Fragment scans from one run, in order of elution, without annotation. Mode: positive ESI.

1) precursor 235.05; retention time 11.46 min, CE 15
Ion m/z | 122.95 | 138.95 | 138.95 | 140.74 | 156.96 | 160.04 | 172.97 | 194.25 | 214.40 | 215.84 | 224.15 | 224.23 | 225.09 | 235.05
rel_int | 344 | 999 | 976 | 224 | 136 | 535 | 166 | 351 | 136 | 256 | 224 | 176 | 144 | 351

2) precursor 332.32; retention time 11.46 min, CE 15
Ion m/z | 81.07 | 91.05 | 122.95 | 138.95 | 140.96 | 159.05 | 162.98 | 164.96 | 201.00 | 219.01 | 240.26 | 261.05 | 332.31 | 332.32
rel_int | 266 | 450 | 272 | 988 | 270 | 288 | 253 | 429 | 301 | 667 | 999 | 471 | 237 | 790

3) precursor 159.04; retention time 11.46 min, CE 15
Ion m/z | 62.99 | 62.99 | 69.03 | 75.12 | 113.00 | 117.00 | 124.37 | 129.03 | 141.05 | 159.04
rel_int | 490 | 229 | 574 | 595 | 999 | 680 | 319 | 765 | 404 | 298

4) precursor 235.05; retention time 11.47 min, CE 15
Ion m/z | 79.00 | 106.98 | 136.42 | 138.95 | 140.36 | 140.94 | 142.10 | 156.96 | 158.03 | 159.04 | 172.97 | 182.97 | 194.97 | 235.05
rel_int | 114 | 187 | 104 | 999 | 125 | 161 | 135 | 224 | 151 | 302 | 109 | 109 | 198 | 104

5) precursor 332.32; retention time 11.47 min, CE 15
Ion m/z | 91.05 | 122.95 | 138.95 | 146.95 | 156.96 | 162.98 | 164.97 | 190.98 | 219.01 | 220.01 | 240.26 | 261.05 | 332.32 | 332.32
rel_int | 590 | 392 | 901 | 236 | 471 | 363 | 557 | 467 | 549 | 256 | 999 | 416 | 960 | 627

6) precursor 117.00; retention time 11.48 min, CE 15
Ion m/z | 55.28 | 59.06 | 63.79 | 69.33 | 69.40 | 71.32 | 74.26 | 83.29 | 88.24 | 88.87 | 91.16 | 93.71 | 103.66 | 106.77
rel_int | 452 | 471 | 999 | 754 | 358 | 733 | 377 | 377 | 415 | 490 | 471 | 754 | 603 | 452

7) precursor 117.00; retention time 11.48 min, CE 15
Ion m/z | 68.61 | 69.87 | 102.09
rel_int | 310 | 999 | 300

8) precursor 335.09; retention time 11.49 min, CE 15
Ion m/z | 77.01 | 95.99 | 115.02 | 121.40 | 122.95 | 138.95 | 149.96 | 156.96 | 162.98 | 164.97 | 202.90 | 206.95 | 219.01 | 261.05
rel_int | 134 | 142 | 130 | 161 | 409 | 999 | 146 | 248 | 376 | 248 | 139 | 177 | 425 | 370

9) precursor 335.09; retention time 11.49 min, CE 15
Ion m/z | 78.98 | 122.96 | 138.95 | 140.94 | 140.96 | 156.96 | 159.04 | 162.98 | 164.96 | 176.97 | 190.98 | 219.01 | 261.05 | 279.45
rel_int | 208 | 644 | 999 | 176 | 187 | 269 | 283 | 406 | 449 | 179 | 219 | 433 | 479 | 171

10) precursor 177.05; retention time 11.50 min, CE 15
Ion m/z | 54.06 | 54.90 | 103.02 | 109.75 | 111.03 | 111.52 | 113.00 | 117.00 | 129.04 | 135.01 | 138.73 | 146.30 | 159.73 | 167.08
rel_int | 887 | 382 | 589 | 787 | 451 | 459 | 413 | 999 | 459 | 551 | 397 | 528 | 398 | 375

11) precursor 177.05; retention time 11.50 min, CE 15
Ion m/z | 72.74 | 78.98 | 85.01 | 93.00 | 95.98 | 98.01 | 103.02 | 113.01 | 115.02 | 116.69 | 123.02 | 132.05 | 159.04 | 159.04
rel_int | 354 | 888 | 277 | 236 | 242 | 398 | 541 | 257 | 416 | 472 | 229 | 298 | 480 | 999

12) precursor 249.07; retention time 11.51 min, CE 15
Ion m/z | 52.47 | 61.24 | 74.82 | 81.77 | 88.88 | 101.41 | 124.65 | 129.58 | 133.05 | 139.14 | 152.11 | 158.94 | 197.32 | 246.63
rel_int | 373 | 454 | 383 | 393 | 363 | 979 | 424 | 999 | 363 | 928 | 363 | 525 | 404 | 424

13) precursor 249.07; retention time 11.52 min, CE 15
Ion m/z | 53.99 | 74.10 | 79.84 | 95.71 | 108.96 | 119.24 | 131.98 | 167.26 | 167.63 | 170.97 | 194.46 | 204.14 | 224.81 | 243.02
rel_int | 311 | 444 | 821 | 400 | 400 | 333 | 422 | 999 | 333 | 688 | 489 | 400 | 755 | 533

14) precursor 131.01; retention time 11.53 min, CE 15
Ion m/z | 55.28 | 61.57 | 62.43 | 62.99 | 63.01 | 67.55 | 97.36 | 99.35 | 99.71 | 113.73 | 118.87 | 120.34 | 125.64 | 126.48
rel_int | 593 | 738 | 532 | 592 | 463 | 535 | 753 | 999 | 564 | 811 | 825 | 463 | 463 | 535

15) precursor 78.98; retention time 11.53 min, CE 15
Ion m/z | 65.57 | 65.78
rel_int | 932 | 999

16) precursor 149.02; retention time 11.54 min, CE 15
Ion m/z | 107.01 | 113.01
rel_int | 999 | 740

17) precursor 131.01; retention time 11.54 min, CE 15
Ion m/z | 109.48 | 114.50
rel_int | 999 | 326

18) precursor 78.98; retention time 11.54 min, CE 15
Ion m/z | 60.80 | 79.18
rel_int | 999 | 562

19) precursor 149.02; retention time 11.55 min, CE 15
Ion m/z | 78.99 | 110.07
rel_int | 999 | 946

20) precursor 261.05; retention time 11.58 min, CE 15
Ion m/z | 55.80 | 62.22 | 101.97 | 136.77 | 137.55 | 141.27 | 145.88 | 146.06 | 147.75 | 153.94 | 182.76 | 195.18 | 227.08 | 237.87
rel_int | 554 | 641 | 684 | 999 | 565 | 641 | 543 | 565 | 500 | 598 | 543 | 576 | 576 | 586

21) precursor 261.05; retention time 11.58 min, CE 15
Ion m/z | 78.99 | 107.98 | 109.01 | 122.95 | 134.95 | 136.97 | 138.95 | 138.95 | 143.08 | 148.97 | 175.98 | 219.01 | 235.87 | 247.88
rel_int | 317 | 353 | 999 | 669 | 352 | 439 | 330 | 355 | 390 | 378 | 500 | 451 | 598 | 280

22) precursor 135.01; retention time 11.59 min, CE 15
Ion m/z | 50.46 | 54.27 | 55.86 | 59.11 | 63.79 | 75.39 | 78.75 | 102.98 | 106.57 | 119.49 | 122.29 | 125.80 | 126.19 | 135.01
rel_int | 999 | 858 | 796 | 609 | 546 | 515 | 686 | 531 | 874 | 936 | 640 | 734 | 734 | 530

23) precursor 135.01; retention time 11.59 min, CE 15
Ion m/z | 66.98 | 86.79 | 86.95 | 90.43 | 95.75 | 100.34 | 105.00 | 135.01
rel_int | 769 | 794 | 359 | 999 | 786 | 512 | 487 | 512

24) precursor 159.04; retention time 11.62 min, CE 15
Ion m/z | 71.99 | 72.66 | 74.52 | 77.78 | 78.92 | 91.79 | 113.02 | 116.01 | 116.65 | 117.00 | 118.99 | 124.41 | 130.59 | 159.04
rel_int | 848 | 813 | 511 | 650 | 500 | 999 | 476 | 453 | 674 | 825 | 650 | 580 | 964 | 918

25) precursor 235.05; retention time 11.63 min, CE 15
Ion m/z | 52.13 | 89.24 | 94.06 | 111.10 | 130.81 | 138.95 | 138.95 | 139.21 | 146.96 | 158.96 | 161.44 | 164.96 | 174.41 | 190.55
rel_int | 740 | 589 | 439 | 752 | 301 | 544 | 999 | 539 | 389 | 414 | 765 | 702 | 376 | 451

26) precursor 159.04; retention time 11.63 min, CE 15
Ion m/z | 50.38 | 61.97 | 78.98 | 85.01 | 86.20 | 86.99 | 87.03 | 89.00 | 113.00 | 115.02 | 116.99 | 131.01 | 159.04
rel_int | 307 | 288 | 845 | 615 | 365 | 653 | 365 | 398 | 672 | 711 | 634 | 864 | 999

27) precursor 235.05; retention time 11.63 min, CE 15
Ion m/z | 66.95 | 87.03 | 98.97 | 120.94 | 123.77 | 138.95 | 140.96 | 141.53 | 173.18 | 225.04 | 235.05
rel_int | 236 | 368 | 198 | 528 | 292 | 999 | 179 | 170 | 349 | 236 | 528

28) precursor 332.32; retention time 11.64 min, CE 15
Ion m/z | 91.05 | 122.96 | 138.95 | 138.95 | 139.95 | 162.99 | 190.98 | 194.97 | 240.26 | 241.26 | 261.05 | 261.06 | 263.29 | 332.32
rel_int | 211 | 197 | 176 | 356 | 136 | 188 | 234 | 217 | 508 | 207 | 126 | 246 | 258 | 999

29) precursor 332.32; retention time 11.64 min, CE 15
Ion m/z | 79.05 | 91.05 | 113.11 | 122.95 | 138.95 | 156.96 | 159.04 | 162.98 | 190.98 | 201.00 | 219.01 | 240.26 | 261.05 | 332.32
rel_int | 162 | 559 | 138 | 289 | 892 | 189 | 232 | 293 | 449 | 145 | 555 | 999 | 339 | 589

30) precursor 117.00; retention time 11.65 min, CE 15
Ion m/z | 51.24 | 51.97 | 60.44 | 64.76 | 66.75 | 67.22 | 75.62 | 84.22 | 87.81 | 99.45 | 101.06 | 108.40 | 109.25 | 109.30
rel_int | 849 | 438 | 999 | 698 | 506 | 671 | 534 | 931 | 410 | 753 | 575 | 630 | 712 | 862

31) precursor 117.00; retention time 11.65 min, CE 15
Ion m/z | 53.11 | 56.10 | 80.46 | 117.00
rel_int | 999 | 564 | 931 | 783

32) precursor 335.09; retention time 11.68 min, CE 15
Ion m/z | 81.07 | 122.95 | 138.95 | 146.95 | 156.96 | 162.99 | 164.96 | 166.94 | 176.96 | 177.00 | 189.00 | 190.98 | 219.00 | 247.69
rel_int | 209 | 816 | 999 | 233 | 266 | 259 | 366 | 246 | 294 | 204 | 209 | 676 | 640 | 236

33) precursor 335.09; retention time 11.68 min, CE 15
Ion m/z | 78.99 | 104.95 | 117.56 | 122.95 | 138.95 | 156.96 | 164.96 | 190.98 | 194.97 | 201.00 | 219.01 | 261.05 | 261.06 | 335.09
rel_int | 127 | 112 | 110 | 279 | 999 | 235 | 352 | 200 | 179 | 177 | 420 | 193 | 183 | 127

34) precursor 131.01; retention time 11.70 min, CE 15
Ion m/z | 50.26 | 52.52 | 58.21 | 68.12 | 68.50 | 71.74 | 75.32 | 79.24 | 79.86 | 81.36 | 95.92 | 120.25 | 121.64 | 130.98
rel_int | 544 | 440 | 493 | 599 | 999 | 360 | 519 | 371 | 586 | 533 | 399 | 626 | 386 | 865

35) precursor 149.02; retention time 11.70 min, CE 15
Ion m/z | 59.48 | 68.74 | 80.05 | 80.38 | 104.02 | 149.02
rel_int | 394 | 390 | 967 | 999 | 473 | 394

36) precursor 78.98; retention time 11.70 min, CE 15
Ion m/z | 53.14
rel_int | 999

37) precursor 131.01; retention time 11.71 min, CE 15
Ion m/z | 123.31
rel_int | 999

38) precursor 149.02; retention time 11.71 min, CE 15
Ion m/z | 78.98 | 93.00 | 112.53 | 114.03 | 125.60 | 134.00
rel_int | 272 | 999 | 345 | 320 | 309 | 563

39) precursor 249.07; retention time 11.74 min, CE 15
Ion m/z | 59.54 | 85.18 | 90.34 | 98.33 | 103.26 | 108.47 | 108.92 | 117.19 | 125.40 | 140.96 | 182.56 | 206.17 | 220.26 | 231.99
rel_int | 494 | 494 | 549 | 571 | 559 | 504 | 516 | 900 | 516 | 516 | 999 | 549 | 505 | 505

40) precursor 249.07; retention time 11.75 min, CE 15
Ion m/z | 61.50 | 68.86 | 112.99 | 121.31 | 130.96 | 131.72 | 135.51 | 140.99 | 142.59 | 150.87 | 157.20 | 185.74 | 202.98 | 244.07
rel_int | 436 | 267 | 253 | 999 | 211 | 279 | 225 | 971 | 450 | 422 | 577 | 436 | 253 | 422

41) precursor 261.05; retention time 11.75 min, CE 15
Ion m/z | 76.94 | 91.89 | 98.44 | 105.91 | 109.91 | 114.98 | 116.83 | 118.22 | 119.23 | 176.76 | 189.42 | 204.36 | 228.19 | 252.98
rel_int | 621 | 999 | 770 | 661 | 554 | 756 | 621 | 756 | 661 | 554 | 675 | 580 | 783 | 580

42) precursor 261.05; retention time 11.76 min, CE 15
Ion m/z | 78.49 | 122.96 | 136.97 | 143.08 | 146.95 | 162.99 | 170.97 | 179.21 | 209.06 | 214.59 | 219.01 | 233.08 | 255.13 | 255.81
rel_int | 206 | 275 | 287 | 999 | 350 | 200 | 412 | 286 | 187 | 237 | 612 | 212 | 362 | 549

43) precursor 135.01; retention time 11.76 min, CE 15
Ion m/z | 53.04 | 63.67 | 66.59 | 73.43 | 77.64 | 81.99 | 94.01 | 96.68 | 101.96 | 107.43 | 113.21 | 121.56 | 122.30 | 130.41
rel_int | 385 | 433 | 433 | 445 | 831 | 554 | 999 | 710 | 662 | 505 | 554 | 759 | 518 | 385

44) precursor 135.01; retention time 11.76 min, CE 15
Ion m/z | 78.99 | 106.22 | 115.02
rel_int | 999 | 300 | 299

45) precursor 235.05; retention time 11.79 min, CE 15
Ion m/z | 101.75 | 120.94 | 138.95 | 156.96 | 159.04 | 166.94 | 174.98 | 178.98 | 183.04 | 200.03 | 201.00 | 203.00 | 220.62 | 235.06
rel_int | 165 | 170 | 999 | 133 | 405 | 138 | 304 | 192 | 320 | 155 | 176 | 192 | 160 | 186

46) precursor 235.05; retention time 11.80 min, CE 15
Ion m/z | 96.59 | 120.94 | 122.81 | 122.89 | 127.02 | 138.95 | 139.95 | 140.95 | 148.95 | 154.98 | 159.05 | 164.96 | 181.00 | 201.00
rel_int | 141 | 146 | 103 | 98 | 87 | 999 | 125 | 156 | 136 | 97 | 136 | 195 | 125 | 119

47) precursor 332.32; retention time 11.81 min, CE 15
Ion m/z | 91.05 | 122.95 | 138.95 | 156.96 | 178.98 | 190.98 | 201.00 | 219.00 | 219.01 | 220.99 | 240.26 | 241.27 | 261.05 | 332.32
rel_int | 243 | 109 | 672 | 161 | 109 | 104 | 142 | 140 | 176 | 98 | 346 | 118 | 123 | 999

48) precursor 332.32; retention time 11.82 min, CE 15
Ion m/z | 91.05 | 122.95 | 138.95 | 140.96 | 162.98 | 164.96 | 194.98 | 201.00 | 201.00 | 219.01 | 240.26 | 241.26 | 261.05 | 332.32
rel_int | 383 | 128 | 908 | 240 | 223 | 237 | 126 | 126 | 146 | 314 | 566 | 155 | 687 | 999

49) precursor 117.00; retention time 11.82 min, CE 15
Ion m/z | 50.23 | 50.23 | 59.81 | 62.16 | 66.39 | 70.22 | 75.12 | 77.40 | 88.96 | 89.65 | 93.90 | 98.23 | 100.10 | 105.16
rel_int | 310 | 257 | 225 | 368 | 999 | 376 | 300 | 338 | 225 | 758 | 458 | 346 | 736 | 240

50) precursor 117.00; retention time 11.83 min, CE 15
Ion m/z | 56.70 | 68.18 | 69.70 | 78.00 | 78.66 | 86.10 | 90.39 | 95.71 | 96.55 | 115.08 | 117.11
rel_int | 516 | 242 | 387 | 226 | 286 | 226 | 384 | 999 | 902 | 242 | 403

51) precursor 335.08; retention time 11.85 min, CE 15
Ion m/z | 65.36 | 81.07 | 117.00 | 122.95 | 138.95 | 156.96 | 159.04 | 162.98 | 190.98 | 194.97 | 201.00 | 219.01 | 261.05 | 262.05
rel_int | 139 | 194 | 305 | 188 | 999 | 282 | 198 | 255 | 182 | 118 | 111 | 279 | 387 | 145

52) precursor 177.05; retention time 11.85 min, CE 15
Ion m/z | 62.99 | 77.01 | 78.99 | 86.99 | 87.02 | 103.02 | 111.02 | 117.00 | 118.00 | 118.84 | 123.47 | 131.01 | 159.04 | 160.04
rel_int | 296 | 212 | 675 | 262 | 178 | 254 | 240 | 204 | 236 | 213 | 481 | 194 | 999 | 166

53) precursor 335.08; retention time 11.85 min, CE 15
Ion m/z | 104.95 | 122.95 | 138.95 | 156.96 | 159.04 | 164.96 | 165.96 | 190.98 | 190.98 | 191.81 | 200.99 | 219.01 | 261.05 | 261.06
rel_int | 149 | 549 | 999 | 335 | 219 | 210 | 162 | 314 | 150 | 188 | 180 | 732 | 259 | 458

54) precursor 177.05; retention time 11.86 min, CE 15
Ion m/z | 62.99 | 78.98 | 87.03 | 93.00 | 101.00 | 103.02 | 112.90 | 117.00 | 135.01 | 136.01 | 159.04 | 159.05 | 160.05 | 161.04
rel_int | 389 | 298 | 674 | 395 | 260 | 413 | 273 | 619 | 255 | 219 | 574 | 999 | 352 | 399

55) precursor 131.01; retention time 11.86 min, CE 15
Ion m/z | 53.77 | 57.76 | 65.54 | 66.10 | 83.67 | 84.70 | 84.88 | 87.51 | 99.42 | 109.57 | 114.21 | 115.49 | 119.83 | 125.79
rel_int | 392 | 430 | 307 | 999 | 292 | 423 | 277 | 307 | 492 | 784 | 323 | 323 | 292 | 453

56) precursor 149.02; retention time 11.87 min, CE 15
Ion m/z | 130.97 | 132.99
rel_int | 411 | 999

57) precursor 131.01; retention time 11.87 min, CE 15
Ion m/z | 86.17 | 95.52 | 117.91
rel_int | 333 | 999 | 468

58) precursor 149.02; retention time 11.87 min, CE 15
Ion m/z | 109.07 | 128.12
rel_int | 612 | 999

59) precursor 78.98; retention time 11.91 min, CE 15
Ion m/z | 51.78 | 53.14 | 55.04 | 57.28 | 58.10 | 61.88 | 65.63 | 69.22 | 72.67 | 73.72 | 77.46
rel_int | 208 | 236 | 264 | 375 | 194 | 639 | 264 | 999 | 278 | 514 | 971

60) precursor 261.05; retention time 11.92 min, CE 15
Ion m/z | 54.94 | 57.71 | 62.14 | 72.28 | 74.36 | 149.03 | 174.20 | 190.25 | 195.17 | 202.16 | 224.44 | 228.75 | 234.14 | 235.40
rel_int | 640 | 528 | 449 | 537 | 460 | 505 | 561 | 595 | 640 | 999 | 550 | 595 | 505 | 707

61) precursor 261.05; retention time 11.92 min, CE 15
Ion m/z | 70.59 | 106.96 | 110.08 | 120.78 | 138.95 | 145.32 | 175.00 | 184.68 | 204.94 | 216.12 | 216.15 | 235.05 | 240.00 | 261.17
rel_int | 404 | 265 | 390 | 250 | 952 | 281 | 265 | 640 | 281 | 656 | 312 | 312 | 999 | 297

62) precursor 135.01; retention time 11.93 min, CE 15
Ion m/z | 54.21 | 56.78 | 57.73 | 59.42 | 66.68 | 75.75 | 75.77 | 82.31 | 85.76 | 88.31 | 89.59 | 100.67 | 110.68 | 116.73
rel_int | 571 | 714 | 918 | 591 | 999 | 694 | 673 | 877 | 857 | 694 | 714 | 530 | 551 | 653

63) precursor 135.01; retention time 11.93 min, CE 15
Ion m/z | 67.67 | 72.14 | 76.91 | 78.98 | 81.49 | 117.23 | 128.15 | 135.00
rel_int | 413 | 348 | 782 | 500 | 344 | 497 | 456 | 999

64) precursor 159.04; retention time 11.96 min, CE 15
Ion m/z | 60.02 | 62.12 | 62.99 | 70.94 | 79.21 | 101.00 | 109.31 | 110.67 | 113.00 | 117.00 | 123.21 | 129.03 | 133.79 | 146.10
rel_int | 333 | 540 | 315 | 414 | 414 | 522 | 386 | 486 | 792 | 999 | 333 | 306 | 540 | 531

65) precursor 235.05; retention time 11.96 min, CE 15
Ion m/z | 88.09 | 102.74 | 120.94 | 138.95 | 138.98 | 140.94 | 160.05 | 164.96 | 173.17 | 178.06 | 192.26 | 217.82 | 219.44 | 220.47
rel_int | 200 | 362 | 291 | 999 | 479 | 181 | 181 | 220 | 330 | 233 | 188 | 175 | 188 | 447

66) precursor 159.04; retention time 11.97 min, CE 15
Ion m/z | 79.06 | 85.01 | 89.02 | 111.03 | 120.00 | 141.03 | 159.04
rel_int | 291 | 354 | 204 | 999 | 333 | 333 | 385

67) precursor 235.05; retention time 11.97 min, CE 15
Ion m/z | 112.10 | 120.94 | 130.99 | 138.95 | 139.95 | 140.94 | 157.96 | 159.04 | 164.96 | 192.78 | 194.97 | 201.00 | 207.01 | 235.05
rel_int | 130 | 214 | 206 | 999 | 168 | 130 | 122 | 480 | 212 | 168 | 366 | 290 | 153 | 206

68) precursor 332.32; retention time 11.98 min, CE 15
Ion m/z | 59.05 | 91.05 | 122.96 | 132.99 | 138.95 | 146.95 | 162.98 | 194.97 | 201.00 | 219.01 | 240.26 | 241.27 | 261.05 | 332.32
rel_int | 234 | 180 | 342 | 252 | 999 | 206 | 325 | 368 | 215 | 553 | 689 | 345 | 380 | 929

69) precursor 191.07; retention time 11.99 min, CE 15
Ion m/z | 62.99 | 64.17 | 77.01 | 101.12 | 103.02 | 113.00 | 115.00 | 131.01 | 133.03 | 135.01 | 142.38 | 150.72 | 156.82 | 159.04
rel_int | 390 | 207 | 231 | 256 | 487 | 779 | 317 | 731 | 719 | 280 | 256 | 621 | 353 | 999

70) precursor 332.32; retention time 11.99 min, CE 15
Ion m/z | 81.07 | 91.05 | 122.95 | 138.95 | 148.97 | 162.98 | 164.96 | 190.98 | 201.00 | 219.01 | 240.26 | 241.26 | 261.05 | 332.32
rel_int | 168 | 431 | 393 | 797 | 240 | 459 | 520 | 230 | 246 | 310 | 676 | 217 | 355 | 999

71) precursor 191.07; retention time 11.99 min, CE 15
Ion m/z | 77.01 | 78.99 | 85.01 | 100.03 | 103.02 | 117.04 | 129.04 | 131.02 | 132.72 | 133.97 | 159.04 | 159.05 | 160.04 | 185.42
rel_int | 512 | 661 | 746 | 618 | 999 | 703 | 703 | 564 | 874 | 506 | 512 | 874 | 700 | 639

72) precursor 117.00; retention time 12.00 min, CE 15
Ion m/z | 67.91 | 70.59 | 72.97 | 75.15 | 76.96 | 77.92 | 81.89 | 93.72 | 95.83 | 98.04 | 102.90 | 103.29 | 110.93 | 111.35
rel_int | 788 | 491 | 368 | 403 | 367 | 578 | 438 | 491 | 999 | 561 | 561 | 438 | 491 | 420

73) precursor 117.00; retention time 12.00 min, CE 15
Ion m/z | 66.37
rel_int | 999

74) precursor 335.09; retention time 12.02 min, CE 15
Ion m/z | 79.05 | 122.95 | 138.95 | 156.96 | 159.04 | 162.98 | 164.96 | 177.00 | 190.98 | 202.00 | 202.98 | 219.01 | 261.05 | 325.34
rel_int | 116 | 155 | 999 | 299 | 104 | 230 | 150 | 154 | 109 | 104 | 108 | 333 | 432 | 104

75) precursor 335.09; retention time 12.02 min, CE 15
Ion m/z | 103.02 | 120.94 | 122.96 | 138.95 | 156.96 | 159.04 | 162.99 | 164.96 | 166.94 | 177.00 | 190.98 | 219.01 | 261.05 | 262.05
rel_int | 265 | 253 | 367 | 782 | 820 | 655 | 318 | 535 | 291 | 310 | 300 | 896 | 999 | 252

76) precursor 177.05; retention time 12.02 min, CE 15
Ion m/z | 78.98 | 78.99 | 86.99 | 87.09 | 90.99 | 103.02 | 104.02 | 113.01 | 117.00 | 131.05 | 135.00 | 145.80 | 158.04 | 159.04
rel_int | 644 | 448 | 422 | 416 | 524 | 320 | 408 | 349 | 742 | 379 | 999 | 291 | 451 | 626

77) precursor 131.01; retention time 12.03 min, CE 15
Ion m/z | 55.87 | 58.39 | 72.08 | 79.23 | 80.91 | 81.09 | 82.02 | 87.35 | 100.67 | 107.27 | 112.44 | 113.00 | 117.92 | 119.17
rel_int | 526 | 762 | 392 | 999 | 447 | 592 | 631 | 460 | 381 | 552 | 631 | 408 | 487 | 513

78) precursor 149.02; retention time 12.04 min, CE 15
Ion m/z | 68.54 | 72.75 | 77.01 | 93.00 | 94.32 | 98.82 | 117.05 | 135.46 | 136.07
rel_int | 999 | 872 | 251 | 332 | 492 | 380 | 333 | 349 | 333

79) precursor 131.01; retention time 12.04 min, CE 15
Ion m/z | 59.66 | 59.82 | 86.99
rel_int | 387 | 606 | 999

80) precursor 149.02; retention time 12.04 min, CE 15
Ion m/z | 64.90
rel_int | 999

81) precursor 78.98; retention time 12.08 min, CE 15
Ion m/z | 51.15 | 55.39 | 56.88 | 58.57 | 68.68 | 68.74 | 71.13
rel_int | 413 | 999 | 630 | 326 | 888 | 803 | 630

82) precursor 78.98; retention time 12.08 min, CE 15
Ion m/z | 57.94 | 65.67
rel_int | 533 | 999

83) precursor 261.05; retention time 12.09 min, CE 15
Ion m/z | 81.45 | 82.82 | 83.63 | 98.82 | 116.50 | 141.99 | 192.27 | 200.69 | 230.10 | 231.07 | 238.50 | 238.93 | 245.93 | 249.19
rel_int | 511 | 955 | 633 | 977 | 799 | 677 | 533 | 500 | 621 | 500 | 843 | 599 | 621 | 999

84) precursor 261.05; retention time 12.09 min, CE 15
Ion m/z | 60.80 | 64.48 | 78.98 | 87.04 | 89.93 | 122.95 | 129.03 | 142.29 | 175.02 | 176.98 | 192.29 | 236.28 | 244.12 | 251.53
rel_int | 589 | 500 | 500 | 500 | 642 | 635 | 666 | 642 | 474 | 500 | 642 | 999 | 472 | 523

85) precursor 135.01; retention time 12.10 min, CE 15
Ion m/z | 50.37 | 51.66 | 54.15 | 58.11 | 59.43 | 60.05 | 63.95 | 71.79 | 80.22 | 81.99 | 87.20 | 88.10 | 90.66 | 104.24
rel_int | 645 | 384 | 461 | 676 | 446 | 568 | 408 | 830 | 999 | 507 | 430 | 891 | 937 | 630

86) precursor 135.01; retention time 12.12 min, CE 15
Ion m/z | 105.00 | 126.44
rel_int | 933 | 999

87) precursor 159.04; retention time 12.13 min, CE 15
Ion m/z | 60.09 | 68.66 | 73.03 | 79.05 | 87.03 | 101.00 | 107.32 | 117.00 | 122.81 | 125.61 | 129.03 | 140.20 | 156.34 | 159.05
rel_int | 341 | 515 | 999 | 323 | 282 | 363 | 303 | 444 | 353 | 394 | 333 | 494 | 293 | 525

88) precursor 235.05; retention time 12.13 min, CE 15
Ion m/z | 84.62 | 89.48 | 97.72 | 128.11 | 138.95 | 138.95 | 158.95 | 183.61 | 204.24 | 208.57 | 215.46 | 220.28 | 230.15 | 235.05
rel_int | 298 | 383 | 414 | 350 | 793 | 333 | 351 | 436 | 393 | 361 | 404 | 999 | 489 | 396

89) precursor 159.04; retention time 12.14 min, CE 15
Ion m/z | 78.98 | 85.01 | 89.00 | 101.01 | 103.02 | 111.02 | 113.00 | 117.00 | 117.07 | 120.22 | 131.01 | 132.01 | 158.96 | 159.04
rel_int | 183 | 165 | 174 | 559 | 412 | 202 | 220 | 999 | 257 | 220 | 182 | 330 | 165 | 394

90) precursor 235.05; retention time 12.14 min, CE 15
Ion m/z | 117.00 | 132.01 | 138.95 | 138.95 | 141.00 | 156.96 | 158.39 | 158.96 | 161.02 | 162.98 | 191.33 | 195.91 | 195.97 | 221.30
rel_int | 186 | 170 | 231 | 999 | 161 | 993 | 315 | 161 | 533 | 186 | 161 | 283 | 320 | 428

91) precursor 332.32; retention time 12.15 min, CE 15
Ion m/z | 91.05 | 118.26 | 122.95 | 138.95 | 146.95 | 156.96 | 164.96 | 182.97 | 201.00 | 219.01 | 240.26 | 261.05 | 297.12 | 332.32
rel_int | 246 | 102 | 172 | 805 | 140 | 232 | 85 | 80 | 187 | 310 | 547 | 232 | 90 | 999

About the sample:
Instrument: Waters SYNAPT G2-S
